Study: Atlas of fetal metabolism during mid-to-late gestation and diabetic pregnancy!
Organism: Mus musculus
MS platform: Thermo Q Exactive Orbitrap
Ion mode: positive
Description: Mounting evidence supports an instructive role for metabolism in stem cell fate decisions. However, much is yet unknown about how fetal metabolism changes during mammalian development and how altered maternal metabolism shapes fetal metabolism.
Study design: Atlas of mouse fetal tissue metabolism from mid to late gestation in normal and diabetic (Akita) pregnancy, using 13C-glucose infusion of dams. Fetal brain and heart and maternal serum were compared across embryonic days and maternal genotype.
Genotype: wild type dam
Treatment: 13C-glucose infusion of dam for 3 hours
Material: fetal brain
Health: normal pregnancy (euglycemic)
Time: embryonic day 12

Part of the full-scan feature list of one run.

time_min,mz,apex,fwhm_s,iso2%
4.96,118.0671,2.2e5,25,-
4.96,119.0159,1.3e5,25,-
4.96,150.0387,1.1e5,22,-
4.96,307.0425,8.8e4,19,-
4.96,150.1060,5.9e4,29,-
4.96,227.0630,5.9e4,25,-
4.96,172.1519,3.8e4,51,-
4.96,400.1811,3.8e4,16,-
5.01,119.0919,1.7e5,32,-
5.01,243.0522,1.3e5,19,-
5.01,136.0421,1.1e5,25,-
5.01,118.0653,1.0e5,25,-
5.01,150.1076,6.9e4,19,-
5.01,154.0716,5.3e4,28,-
5.01,249.0601,3.9e4,19,-
5.01,782.5646,3.8e4,25,-
5.01,420.1956,3.3e4,57,-
5.07,409.1854,1.8e5,22,-
5.07,117.9840,1.1e5,29,-
5.07,473.1762,1.1e5,19,-
5.07,423.1813,8.2e4,201,-
5.07,155.0445,4.7e4,41,-
5.07,220.1171,3.4e4,31,-
5.07,808.5783,1.9e4,35,-
5.12,205.0813,9.8e4,31,-
5.12,176.1276,9.1e4,28,-
5.12,144.0803,9.0e4,25,-
5.12,184.0711,7.9e4,25,-
5.12,212.1266,7.6e4,19,-
5.12,159.0912,6.5e4,28,-
5.12,106.0499,4.8e4,25,-
5.12,375.2007,4.2e4,28,-
5.12,251.1953,4.1e4,16,-
5.12,339.0575,4.0e4,25,-
5.12,329.0037,2.9e4,44,-
5.12,182.0477,2.7e4,25,-
5.12,332.1838,2.5e4,47,-
5.12,405.1965,2.4e4,28,-
5.12,74.0969,2.0e4,54,-
5.12,468.2419,1.9e4,44,-
5.17,350.1019,2.2e5,22,-
5.17,146.0596,1.3e5,31,-
5.17,187.0359,4.9e4,25,-
5.17,327.0067,4.3e4,50,-
5.17,406.1801,4.0e4,38,-
5.17,456.1020,3.7e4,28,-
5.17,170.0595,3.6e4,25,-
5.17,308.1589,3.5e4,25,-
5.17,512.0970,2.1e4,19,-
5.17,256.1746,1.9e4,57,-
5.22,218.0780,2.0e5,22,-
5.22,261.1435,2.0e5,31,-
5.22,423.0774,1.8e5,22,-
5.22,332.1454,1.7e5,19,-
5.22,212.0127,8.8e4,79,-
5.22,245.0152,8.0e4,25,-
5.22,245.1599,4.8e4,28,-
5.22,154.0439,3.4e4,76,-
5.22,443.2268,2.6e4,22,-
5.22,215.1383,2.3e4,41,-
5.22,168.1225,2.3e4,38,-
5.22,169.1218,2.2e4,38,-
5.22,134.0761,2.2e4,22,-
5.22,538.0930,2.1e4,16,-
5.22,200.9764,2.0e4,13,-
5.22,762.5875,1.6e4,29,-
5.22,81.0451,1.6e4,45,-
5.22,220.1814,1.3e4,38,-
5.28,194.0476,1.8e5,25,-
5.28,401.0956,1.5e5,16,-
5.28,295.1278,1.1e5,28,-
5.28,371.1564,7.3e4,19,-
5.28,445.0592,6.9e4,19,-
5.28,239.0073,5.9e4,25,-
5.28,147.0759,4.8e4,66,-
5.28,199.0629,4.2e4,28,-
5.28,279.0285,4.1e4,16,-
5.28,656.1451,3.0e4,19,-
5.28,236.1118,2.6e4,31,-
5.28,401.2460,2.5e4,57,-
5.28,174.0756,2.4e4,28,-
5.28,232.0932,2.4e4,29,-
5.28,281.2655,2.2e4,51,-
5.28,412.1379,2.1e4,16,-
5.28,784.5790,1.8e4,29,-
5.28,244.1896,1.5e4,38,-
5.28,224.1274,1.3e4,32,-
5.28,183.1011,1.3e4,25,-
5.33,164.0913,1.1e5,80,-
5.33,212.1774,8.8e4,51,-
5.33,348.1404,8.5e4,16,-
5.33,212.0530,4.4e4,41,-
5.33,212.0787,4.4e4,25,-
5.33,301.0102,3.9e4,25,-
5.33,212.1371,3.5e4,66,-
5.33,437.0411,2.7e4,22,-
5.33,238.1274,2.1e4,32,-
5.33,119.0700,2.1e4,16,-
5.33,171.1374,2.0e4,45,-
5.33,150.1120,1.6e4,32,-
